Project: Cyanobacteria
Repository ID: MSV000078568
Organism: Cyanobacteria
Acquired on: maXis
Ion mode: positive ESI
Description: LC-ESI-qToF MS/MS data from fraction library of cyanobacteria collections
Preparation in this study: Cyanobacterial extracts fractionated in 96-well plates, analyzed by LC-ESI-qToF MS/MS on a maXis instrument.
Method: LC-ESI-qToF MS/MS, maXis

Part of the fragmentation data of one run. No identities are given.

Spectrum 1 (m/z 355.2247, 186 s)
353.229 = 100; 339.173 = 18; 338.219 = 18
332.876 = 17; 300.149 = 17; 297.094 = 17
273.970 = 17; 264.102 = 17; 243.142 = 20
230.142 = 18; 223.093 = 17; 215.069 = 17
207.122 = 17; 205.085 = 29; 203.146 = 18
198.943 = 18; 196.040 = 17; 189.014 = 17
188.072 = 18; 181.092 = 16; 170.013 = 16
169.091 = 18; 168.082 = 20; 150.104 = 19
149.094 = 17; 141.068 = 28; 131.087 = 20
129.070 = 17

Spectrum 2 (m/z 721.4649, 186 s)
389.198 = 4; 375.212 = 6; 374.201 = 18
373.199 = 73; 372.187 = 22; 371.184 = 100
359.209 = 4; 356.193 = 5; 355.190 = 7
342.176 = 5; 341.172 = 18; 340.158 = 12
339.156 = 35

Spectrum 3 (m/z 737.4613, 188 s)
735.371 = 10; 703.361 = 9; 409.216 = 11
405.167 = 11; 392.216 = 9; 391.203 = 22
390.197 = 37; 389.192 = 87; 387.154 = 65
377.227 = 13; 375.210 = 13; 374.199 = 11
373.198 = 21; 372.184 = 31; 371.181 = 100
371.140 = 9; 357.166 = 25; 355.190 = 12
355.130 = 19; 353.170 = 15; 353.137 = 9
341.175 = 11; 339.157 = 55; 329.172 = 10
327.154 = 10; 317.142 = 9; 205.088 = 9
191.073 = 14

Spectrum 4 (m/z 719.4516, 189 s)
374.201 = 10; 373.198 = 58; 372.187 = 22
371.184 = 100; 342.173 = 10; 341.173 = 26
340.160 = 6; 339.156 = 50

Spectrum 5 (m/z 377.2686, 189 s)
375.215 = 100; 374.200 = 15; 358.203 = 13
345.225 = 12; 345.197 = 14; 343.180 = 17
341.216 = 22; 329.171 = 12; 293.169 = 26
287.052 = 12; 282.907 = 11; 245.152 = 11
243.185 = 11; 207.101 = 11; 202.068 = 11
187.074 = 13; 174.134 = 11; 165.091 = 11
161.096 = 12; 155.103 = 13; 151.115 = 11
149.106 = 11; 143.087 = 11; 127.014 = 10
109.102 = 16; 108.084 = 11; 107.086 = 13
105.069 = 15

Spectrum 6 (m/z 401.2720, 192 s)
399.207 = 62; 385.230 = 50; 383.221 = 60
365.188 = 46; 355.190 = 64; 343.659 = 50
333.155 = 51; 311.071 = 47; 308.074 = 48
299.034 = 51; 290.087 = 53; 255.067 = 55
231.134 = 45; 219.087 = 52; 204.084 = 48
201.126 = 48; 193.120 = 45; 177.967 = 49
169.100 = 91; 166.131 = 45; 162.022 = 57
161.096 = 45; 157.099 = 50; 149.103 = 68
124.988 = 45; 109.102 = 100; 107.085 = 53
93.069 = 46

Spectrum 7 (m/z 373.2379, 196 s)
371.182 = 100; 355.188 = 18; 354.180 = 9
353.174 = 12; 342.173 = 10; 341.173 = 43
340.161 = 11; 339.155 = 40; 325.172 = 7
315.155 = 14; 311.193 = 8; 295.153 = 7
287.158 = 9; 286.151 = 31; 284.136 = 16
275.128 = 9; 273.186 = 7; 267.136 = 10
226.101 = 9; 213.091 = 8; 205.085 = 14
189.049 = 11; 175.117 = 7; 171.114 = 7
159.078 = 11; 149.094 = 12; 133.060 = 8
109.099 = 10

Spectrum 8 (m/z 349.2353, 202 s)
347.182 = 45; 332.193 = 28; 331.186 = 25
315.196 = 11; 314.177 = 13; 304.163 = 35
303.155 = 100; 301.141 = 18; 273.145 = 27
269.160 = 13; 263.151 = 14; 262.152 = 65
261.144 = 13; 260.137 = 32; 259.129 = 12
247.130 = 22; 245.149 = 17; 244.141 = 17
235.132 = 18; 234.122 = 13; 219.136 = 18
207.101 = 18; 203.143 = 15; 203.103 = 13
166.092 = 12; 152.083 = 12; 120.051 = 12
119.085 = 13

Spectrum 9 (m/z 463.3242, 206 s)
461.243 = 84; 397.295 = 59; 364.178 = 53
347.233 = 65; 338.263 = 57; 315.151 = 57
303.168 = 57; 286.143 = 56; 285.145 = 62
265.070 = 100; 264.788 = 55; 254.081 = 52
253.086 = 53; 251.042 = 56; 247.133 = 52
244.976 = 52; 238.062 = 61; 233.014 = 59
226.075 = 57; 210.148 = 51; 192.102 = 56
182.977 = 52; 179.039 = 82; 164.066 = 57
161.032 = 56; 160.086 = 67; 151.076 = 56
108.078 = 53

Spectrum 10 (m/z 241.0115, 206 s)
239.169 = 10; 218.076 = 9; 213.086 = 8
206.101 = 10; 205.202 = 9; 202.107 = 9
198.991 = 8; 198.105 = 9; 195.056 = 9
182.977 = 9; 181.111 = 8; 180.986 = 36
180.213 = 10; 180.063 = 8; 178.064 = 10
172.054 = 11; 164.970 = 18; 164.061 = 11
163.974 = 13; 162.974 = 100; 162.845 = 8
157.104 = 9; 152.989 = 9; 134.979 = 8
133.103 = 9; 121.012 = 9; 111.008 = 10
95.088 = 10

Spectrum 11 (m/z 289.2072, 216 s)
287.199 = 19; 273.182 = 21; 271.165 = 100
243.840 = 15; 243.167 = 16; 227.141 = 29
223.130 = 17; 221.115 = 19; 209.115 = 19
207.139 = 15; 201.101 = 17; 200.120 = 16
199.145 = 17; 195.086 = 20; 186.134 = 17
183.109 = 21; 181.162 = 17; 171.115 = 21
167.092 = 15; 161.137 = 21; 156.957 = 16
144.099 = 16; 140.115 = 17; 137.070 = 18
134.123 = 15; 129.072 = 27; 125.088 = 21
123.008 = 15

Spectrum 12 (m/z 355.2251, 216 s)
335.224 = 71; 331.309 = 63; 301.161 = 82
297.214 = 65; 295.167 = 84; 274.154 = 62
267.176 = 63; 259.088 = 61; 255.100 = 72
243.145 = 76; 237.151 = 66; 234.136 = 72
215.065 = 66; 207.099 = 79; 193.118 = 70
191.140 = 66; 189.088 = 63; 185.069 = 76
183.065 = 76; 179.106 = 59; 175.110 = 66
160.083 = 68; 159.080 = 100; 147.081 = 59
144.086 = 59; 135.079 = 80; 121.111 = 62
111.121 = 68

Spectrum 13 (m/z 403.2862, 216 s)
401.269 = 17; 401.229 = 100; 401.003 = 10
400.298 = 10; 382.215 = 9; 366.745 = 10
359.153 = 10; 343.147 = 13; 326.208 = 11
315.071 = 11; 309.715 = 10; 309.085 = 9
286.210 = 11; 274.108 = 14; 271.004 = 10
265.069 = 10; 262.139 = 10; 253.095 = 11
245.085 = 13; 211.060 = 13; 208.013 = 12
195.116 = 11; 187.006 = 10; 161.059 = 9
137.056 = 10; 131.906 = 11; 124.051 = 11
86.023 = 10

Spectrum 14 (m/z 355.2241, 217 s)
353.226 = 100; 353.169 = 86; 339.908 = 29
339.192 = 67; 337.234 = 40; 321.177 = 33
319.226 = 43; 317.208 = 54; 296.170 = 33
295.168 = 48; 289.183 = 39; 288.122 = 33
274.085 = 30; 257.190 = 40; 230.121 = 29
217.163 = 39; 213.142 = 33; 202.087 = 30
199.113 = 29; 199.030 = 30; 167.081 = 31
154.007 = 29; 153.088 = 29; 153.056 = 33
131.108 = 32; 121.106 = 34; 106.071 = 34
91.053 = 34

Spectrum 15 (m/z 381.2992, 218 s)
379.243 = 100; 379.185 = 97; 365.208 = 36
363.201 = 58; 360.874 = 33; 353.134 = 36
336.231 = 33; 334.162 = 38; 325.224 = 31
323.148 = 32; 321.139 = 37; 318.279 = 36
305.215 = 31; 299.192 = 34; 287.133 = 49
281.126 = 31; 278.132 = 32; 270.860 = 34
263.139 = 32; 251.086 = 31; 246.092 = 30
231.774 = 38; 218.175 = 36; 213.109 = 32
191.129 = 38; 164.908 = 31; 143.101 = 36
104.920 = 39

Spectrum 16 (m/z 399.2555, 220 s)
397.251 = 23; 397.191 = 53; 381.206 = 35
373.177 = 19; 367.148 = 32; 363.259 = 25
354.174 = 34; 353.170 = 100; 348.375 = 19
338.204 = 27; 313.176 = 26; 312.167 = 51
309.146 = 25; 298.192 = 21; 276.129 = 25
275.124 = 26; 268.175 = 23; 258.122 = 64
257.117 = 39; 253.160 = 40; 224.969 = 22
205.085 = 28; 203.126 = 19; 185.125 = 19
178.062 = 23; 176.080 = 46; 175.072 = 79
161.097 = 31

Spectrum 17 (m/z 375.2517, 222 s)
373.197 = 66; 311.163 = 31; 289.143 = 26
288.128 = 25; 281.196 = 26; 276.194 = 29
275.202 = 52; 269.143 = 43; 255.160 = 26
235.157 = 29; 234.154 = 25; 233.116 = 47
231.133 = 37; 231.098 = 100; 219.270 = 25
205.088 = 27; 192.119 = 25; 190.997 = 33
183.122 = 27; 167.084 = 42; 162.061 = 26
155.031 = 25; 149.101 = 30; 147.089 = 29
145.064 = 30; 139.022 = 25; 105.073 = 30
97.863 = 27

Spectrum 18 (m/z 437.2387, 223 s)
435.272 = 100; 434.146 = 68; 421.210 = 84
419.280 = 70; 419.243 = 70; 402.259 = 65
399.061 = 74; 379.142 = 65; 371.159 = 77
363.216 = 88; 349.159 = 77; 316.195 = 83
312.178 = 88; 298.154 = 70; 297.955 = 80
295.145 = 71; 257.042 = 71; 253.184 = 71
247.101 = 74; 226.179 = 67; 193.076 = 90
187.058 = 90; 170.086 = 65; 162.971 = 90
154.000 = 72; 137.091 = 64; 136.110 = 64
109.100 = 78

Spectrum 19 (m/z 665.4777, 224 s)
618.774 = 65; 616.252 = 60; 565.305 = 66
562.763 = 69; 437.186 = 95; 426.167 = 58
403.046 = 100; 388.217 = 58; 385.087 = 70
370.719 = 75; 357.199 = 81; 355.180 = 77
345.231 = 57; 333.205 = 93; 331.244 = 58
331.186 = 75; 298.161 = 59; 291.169 = 53
231.059 = 53; 213.132 = 53; 207.127 = 53
201.092 = 90; 195.077 = 65; 175.141 = 54
161.089 = 60; 147.082 = 63; 118.105 = 65
109.063 = 69

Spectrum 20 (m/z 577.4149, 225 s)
499.159 = 90; 483.153 = 56; 477.189 = 53
467.120 = 53; 455.135 = 53; 428.744 = 57
422.194 = 56; 419.222 = 57; 407.207 = 46
383.177 = 62; 368.141 = 59; 357.224 = 47
345.658 = 52; 303.160 = 62; 301.189 = 49
288.142 = 54; 277.190 = 49; 276.270 = 51
263.161 = 48; 263.117 = 100; 247.057 = 56
230.035 = 46; 223.051 = 63; 198.065 = 51
174.056 = 52; 163.063 = 53; 149.096 = 46
135.127 = 52

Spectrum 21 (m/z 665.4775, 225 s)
655.809 = 78; 614.767 = 75; 610.364 = 73
509.288 = 73; 492.249 = 75; 489.322 = 75
479.260 = 76; 460.175 = 73; 444.195 = 81
442.230 = 76; 432.233 = 81; 397.235 = 73
351.225 = 84; 351.173 = 73; 333.205 = 83
315.209 = 73; 313.160 = 75; 297.100 = 71
273.085 = 81; 259.123 = 89; 215.109 = 76
183.122 = 86; 181.122 = 75; 173.099 = 87
172.905 = 75; 155.051 = 100; 137.058 = 71
129.067 = 81

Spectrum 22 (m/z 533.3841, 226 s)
531.762 = 52; 490.974 = 51; 490.147 = 61
488.280 = 53; 478.242 = 57; 474.268 = 50
457.192 = 59; 446.286 = 51; 435.387 = 58
429.132 = 51; 419.044 = 51; 375.188 = 72
365.272 = 57; 364.847 = 61; 358.222 = 53
335.305 = 60; 326.172 = 51; 310.153 = 52
256.127 = 67; 232.128 = 52; 223.105 = 100
196.088 = 53; 191.030 = 57; 176.107 = 58
152.038 = 51; 143.096 = 67; 119.081 = 84
100.114 = 51

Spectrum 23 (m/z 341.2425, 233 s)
339.194 = 38; 325.225 = 100; 323.187 = 38
304.097 = 53; 301.220 = 39; 281.144 = 38
279.868 = 49; 258.189 = 38; 252.214 = 46
248.160 = 50; 245.148 = 39; 228.151 = 39
217.105 = 47; 207.105 = 46; 201.138 = 39
195.067 = 47; 189.957 = 48; 170.105 = 41
169.101 = 61; 161.099 = 50; 154.077 = 39
148.119 = 42; 147.126 = 46; 145.101 = 42
119.090 = 44; 107.086 = 76; 105.073 = 41
67.932 = 45

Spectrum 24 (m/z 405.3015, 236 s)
403.239 = 100; 403.103 = 36; 383.186 = 48
379.119 = 38; 372.223 = 36; 367.192 = 48
345.142 = 36; 339.678 = 41; 331.184 = 76
325.897 = 32; 320.191 = 55; 299.889 = 42
292.136 = 33; 291.181 = 40; 291.079 = 39
252.081 = 48; 247.146 = 37; 247.090 = 37
244.031 = 36; 243.167 = 34; 237.109 = 33
205.108 = 37; 192.822 = 34; 185.096 = 33
171.087 = 49; 163.005 = 44; 159.116 = 32
145.103 = 35

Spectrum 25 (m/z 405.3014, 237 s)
403.247 = 100; 402.224 = 14; 364.708 = 16
358.213 = 18; 357.190 = 14; 345.179 = 15
331.196 = 22; 326.179 = 13; 320.198 = 21
312.148 = 13; 303.089 = 14; 285.149 = 13
281.201 = 13; 274.139 = 13; 269.197 = 13
267.291 = 14; 265.145 = 14; 245.120 = 13
244.019 = 15; 237.115 = 13; 212.106 = 15
209.152 = 13; 204.144 = 13; 161.134 = 14
157.130 = 13; 149.098 = 16; 145.065 = 12
139.039 = 14

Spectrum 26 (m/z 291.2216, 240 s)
289.176 = 18; 289.137 = 5; 276.160 = 5
274.189 = 24; 273.183 = 100; 257.165 = 5
252.082 = 6; 250.093 = 6; 231.155 = 5
225.168 = 5; 225.099 = 5; 219.213 = 5
205.038 = 5; 201.964 = 6; 198.142 = 5
188.054 = 6; 171.116 = 5; 161.139 = 6
160.168 = 6; 157.098 = 7; 149.129 = 6
145.101 = 6; 140.104 = 5; 135.010 = 5
121.099 = 5; 109.103 = 5; 97.992 = 5
82.042 = 6

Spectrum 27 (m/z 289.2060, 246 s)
287.194 = 66; 287.157 = 63; 273.187 = 100
261.082 = 57; 255.146 = 55; 251.129 = 58
240.137 = 62; 216.112 = 59; 212.994 = 65
209.135 = 61; 209.046 = 61; 197.093 = 61
184.105 = 55; 183.112 = 63; 180.986 = 70
174.101 = 55; 173.129 = 63; 170.960 = 53
165.075 = 61; 157.090 = 55; 156.089 = 59
140.114 = 62; 131.090 = 57; 128.942 = 61
121.094 = 54; 120.049 = 55; 107.082 = 54
105.068 = 53

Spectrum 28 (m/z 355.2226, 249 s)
353.217 = 61; 353.166 = 100; 351.146 = 50
338.192 = 32; 321.246 = 35; 298.156 = 37
297.186 = 43; 297.141 = 50; 294.159 = 35
293.209 = 58; 283.110 = 34; 279.188 = 33
275.151 = 39; 247.125 = 32; 236.041 = 35
226.118 = 35; 221.049 = 33; 217.099 = 34
212.166 = 33; 211.990 = 35; 211.131 = 50
193.122 = 33; 181.101 = 43; 168.090 = 35
152.110 = 33; 133.099 = 47; 128.064 = 31
105.066 = 35

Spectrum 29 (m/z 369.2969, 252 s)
367.284 = 11; 367.155 = 10; 353.267 = 10
351.245 = 12; 340.178 = 11; 335.916 = 15
332.185 = 18; 331.184 = 26; 319.226 = 9
296.184 = 12; 295.186 = 36; 292.154 = 13
291.195 = 21; 291.157 = 26; 290.179 = 15
289.176 = 100; 283.187 = 13; 255.187 = 15
254.185 = 13; 253.179 = 11; 235.094 = 9
232.102 = 9; 227.067 = 9; 197.104 = 11
149.097 = 9; 113.017 = 15; 105.072 = 9
98.037 = 10

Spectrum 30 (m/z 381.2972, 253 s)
379.247 = 100; 379.203 = 42; 368.109 = 20
366.241 = 21; 364.191 = 26; 356.922 = 18
315.189 = 18; 314.159 = 18; 311.168 = 18
310.162 = 18; 305.155 = 21; 305.122 = 22
301.097 = 18; 267.232 = 20; 267.054 = 19
235.125 = 19; 231.006 = 18; 227.022 = 18
213.125 = 19; 206.096 = 21; 199.112 = 21
184.997 = 26; 175.106 = 19; 171.106 = 24
161.095 = 19; 157.060 = 20; 151.108 = 21
136.901 = 17

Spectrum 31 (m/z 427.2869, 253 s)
411.255 = 7; 400.014 = 7; 385.203 = 8
382.216 = 8; 365.172 = 11; 351.195 = 9
350.201 = 24; 349.197 = 100; 333.161 = 6
331.189 = 10; 329.196 = 6; 324.846 = 6
309.150 = 6; 304.195 = 5; 303.183 = 5
280.028 = 5; 278.887 = 5; 277.173 = 5
276.070 = 5; 274.074 = 6; 243.128 = 5
229.084 = 6; 221.093 = 6; 197.126 = 5
197.096 = 5; 167.105 = 5; 163.107 = 6
136.919 = 6

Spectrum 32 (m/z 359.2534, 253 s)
357.203 = 100; 339.199 = 23; 319.144 = 21
313.190 = 20; 312.192 = 19; 310.229 = 15
291.233 = 15; 284.176 = 16; 275.109 = 16
249.181 = 16; 237.076 = 21; 231.203 = 15
221.055 = 16; 218.139 = 15; 201.161 = 17
197.115 = 15; 195.094 = 16; 193.134 = 17
191.142 = 22; 191.106 = 16; 177.129 = 15
175.111 = 15; 151.081 = 16; 138.065 = 17
135.114 = 16; 131.102 = 15; 123.081 = 19
121.063 = 17

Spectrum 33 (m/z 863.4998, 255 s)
803.410 = 56; 755.360 = 67; 739.353 = 69
711.352 = 70; 693.343 = 100; 648.337 = 57
615.350 = 56; 564.323 = 57; 543.235 = 64
525.308 = 57; 498.209 = 56; 485.198 = 62
478.207 = 76; 475.070 = 56; 431.286 = 64
420.018 = 64; 418.242 = 59; 408.280 = 55
397.247 = 57; 382.269 = 59; 349.212 = 66
337.684 = 61; 263.086 = 59; 257.076 = 57
219.139 = 59; 198.092 = 64; 183.035 = 60
140.069 = 62

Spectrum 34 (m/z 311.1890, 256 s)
309.253 = 19; 309.129 = 17; 307.140 = 16
294.217 = 45; 293.212 = 90; 291.195 = 100
290.206 = 23; 275.202 = 31; 274.187 = 26
255.169 = 19; 248.171 = 17; 245.189 = 26
231.116 = 15; 229.079 = 15; 227.180 = 17
223.134 = 24; 219.128 = 16; 208.190 = 18
201.109 = 19; 189.120 = 17; 179.902 = 16
177.066 = 16; 175.114 = 17; 171.100 = 17
152.113 = 18; 136.086 = 17; 121.099 = 16
117.069 = 15

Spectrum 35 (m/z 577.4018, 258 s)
575.275 = 14; 558.335 = 7; 557.351 = 13
519.492 = 7; 516.259 = 8; 481.255 = 8
454.096 = 7; 446.719 = 6; 401.175 = 7
355.096 = 7; 352.177 = 7; 345.142 = 13
324.112 = 6; 312.161 = 33; 311.159 = 100
307.143 = 7; 297.223 = 13; 290.184 = 10
289.181 = 7; 273.107 = 6; 267.193 = 9
266.103 = 7; 241.094 = 6; 225.085 = 7
211.068 = 7; 183.097 = 7; 135.085 = 7
99.045 = 6

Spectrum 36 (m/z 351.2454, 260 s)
351.244 = 26; 349.281 = 14; 349.198 = 100
332.264 = 15; 331.258 = 73; 331.218 = 10
323.156 = 12; 303.264 = 17; 293.097 = 11
290.151 = 11; 285.109 = 12; 284.109 = 12
276.071 = 10; 251.170 = 11; 239.182 = 11
233.192 = 11; 233.108 = 10; 220.177 = 10
218.133 = 11; 209.158 = 11; 193.116 = 10
187.106 = 11; 177.129 = 10; 148.016 = 13
135.040 = 10; 133.066 = 10; 107.086 = 10
105.076 = 11

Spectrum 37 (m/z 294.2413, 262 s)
292.229 = 48; 292.195 = 63; 283.131 = 52
278.187 = 45; 277.183 = 44; 275.197 = 100
268.963 = 49; 265.084 = 57; 264.094 = 46
251.233 = 53; 223.128 = 51; 201.097 = 53
177.123 = 67; 165.126 = 44; 161.136 = 47
160.131 = 57; 157.140 = 43; 157.100 = 48
151.108 = 60; 149.134 = 54; 137.058 = 55
133.098 = 46; 131.086 = 54; 125.999 = 51
115.096 = 56; 107.084 = 43; 96.055 = 45
54.068 = 49

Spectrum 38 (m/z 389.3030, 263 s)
387.250 = 45; 386.247 = 38; 341.161 = 70
325.299 = 37; 323.152 = 53; 317.179 = 44
309.207 = 41; 309.173 = 39; 305.143 = 65
299.178 = 41; 291.203 = 39; 290.174 = 52
289.177 = 100; 280.862 = 44; 272.075 = 39
263.176 = 39; 245.052 = 38; 237.113 = 39
233.183 = 38; 213.093 = 44; 200.150 = 44
195.121 = 47; 177.094 = 43; 138.979 = 35
130.979 = 35; 128.067 = 43; 109.116 = 48
50.998 = 45

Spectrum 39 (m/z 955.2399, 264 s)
493.071 = 10; 492.063 = 27; 491.067 = 14
490.066 = 100; 489.073 = 15; 488.069 = 92
457.088 = 8; 456.088 = 11; 455.093 = 9
454.090 = 41; 453.096 = 14; 452.094 = 77
380.101 = 5; 378.101 = 4; 343.135 = 4
342.125 = 5

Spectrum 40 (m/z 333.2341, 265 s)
331.257 = 6; 331.188 = 100; 330.994 = 4
314.207 = 5; 303.246 = 6; 299.213 = 4
294.001 = 5; 249.119 = 4; 249.094 = 4
238.070 = 5; 213.015 = 5; 206.140 = 4
206.112 = 6; 201.094 = 5; 180.083 = 4
173.132 = 4; 149.094 = 5; 142.009 = 4
131.084 = 5; 119.085 = 9; 108.075 = 4
99.981 = 4; 95.089 = 4; 78.917 = 4

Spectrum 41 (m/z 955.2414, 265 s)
494.060 = 5; 493.069 = 8; 492.066 = 21
491.070 = 19; 490.067 = 100; 489.073 = 20
488.071 = 75; 456.085 = 10; 455.092 = 14
454.091 = 52; 453.098 = 17; 452.094 = 76
378.101 = 5

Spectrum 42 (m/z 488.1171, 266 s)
456.093 = 6; 455.091 = 8; 454.090 = 57
453.100 = 28; 452.094 = 100; 416.115 = 4
380.098 = 5; 378.100 = 4

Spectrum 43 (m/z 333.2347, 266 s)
331.189 = 100; 331.005 = 6; 319.234 = 6
316.216 = 7; 315.159 = 6; 303.272 = 6
291.172 = 6; 285.090 = 8; 255.140 = 6
228.167 = 6; 216.189 = 8; 215.181 = 6
181.118 = 6; 179.081 = 7; 178.121 = 6
177.129 = 6; 174.146 = 6; 169.099 = 6
155.114 = 7; 147.078 = 6; 144.984 = 6
144.086 = 6; 139.113 = 8; 132.086 = 7
130.061 = 6; 120.085 = 7; 117.062 = 6
105.069 = 6

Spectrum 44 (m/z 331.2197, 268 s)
329.280 = 100; 329.172 = 85; 323.163 = 80
314.703 = 71; 314.209 = 91; 290.171 = 87
290.114 = 91; 289.162 = 71; 274.078 = 89
259.096 = 75; 251.164 = 80; 225.058 = 89
216.066 = 73; 213.082 = 71; 207.029 = 93
202.966 = 71; 189.090 = 69; 187.109 = 73
167.144 = 91; 161.134 = 93; 161.093 = 73
159.115 = 87; 131.049 = 91; 126.037 = 78
121.063 = 69; 119.941 = 69; 115.101 = 98
95.065 = 89

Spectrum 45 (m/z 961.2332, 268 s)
495.064 = 4; 494.063 = 17; 493.068 = 18
492.065 = 83; 491.070 = 35; 490.067 = 100
489.071 = 14; 488.069 = 32; 457.089 = 6
456.087 = 21; 455.095 = 12; 454.091 = 39
453.096 = 8; 452.095 = 27; 342.127 = 9

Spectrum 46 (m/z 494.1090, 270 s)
492.066 = 100; 491.069 = 26; 457.104 = 5
456.087 = 9; 455.319 = 6; 455.095 = 6
454.087 = 9; 342.122 = 8; 267.097 = 4
188.929 = 4; 164.104 = 8

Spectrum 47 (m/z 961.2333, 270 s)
495.068 = 4; 494.064 = 12; 493.068 = 17
492.065 = 74; 491.071 = 32; 490.068 = 100
489.073 = 9; 488.070 = 18; 456.088 = 9
455.093 = 6; 454.092 = 23; 453.097 = 4
452.096 = 12; 378.100 = 4; 342.125 = 7

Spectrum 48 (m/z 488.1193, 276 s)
486.427 = 16; 485.478 = 19; 484.362 = 18
454.187 = 71; 453.190 = 35; 452.188 = 100
433.135 = 17; 430.257 = 16; 418.965 = 16
412.290 = 16; 411.341 = 18; 411.273 = 76
402.256 = 16; 383.210 = 16; 378.179 = 29
351.259 = 35; 343.200 = 41; 342.200 = 53
333.247 = 48; 324.119 = 21; 315.229 = 22
271.152 = 16; 208.130 = 16; 165.146 = 20
164.140 = 49; 129.078 = 15; 109.122 = 15
107.111 = 15

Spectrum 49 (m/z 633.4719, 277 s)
341.278 = 21; 340.267 = 18; 339.263 = 100
339.223 = 4; 333.243 = 5; 321.244 = 7
318.277 = 6; 317.276 = 12

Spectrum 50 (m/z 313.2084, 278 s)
299.194 = 11; 294.213 = 38; 293.211 = 100
278.221 = 13; 277.215 = 27; 276.221 = 10
269.200 = 8; 265.070 = 15; 259.989 = 8
235.054 = 10; 207.137 = 8; 202.051 = 9
191.138 = 15; 181.943 = 10; 176.921 = 9
173.136 = 8; 165.130 = 9; 164.117 = 10
159.121 = 11; 148.117 = 10; 147.007 = 10
137.131 = 8; 136.064 = 8; 131.088 = 8
127.111 = 8; 115.051 = 9; 106.075 = 10
95.109 = 8

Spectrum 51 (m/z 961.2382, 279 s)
494.058 = 25; 493.067 = 22; 492.065 = 87
491.069 = 47; 490.068 = 100; 489.073 = 11
488.068 = 31; 456.087 = 10; 455.094 = 6
454.090 = 41; 453.095 = 5; 452.093 = 15
380.100 = 4; 378.100 = 8; 343.128 = 5
342.124 = 14
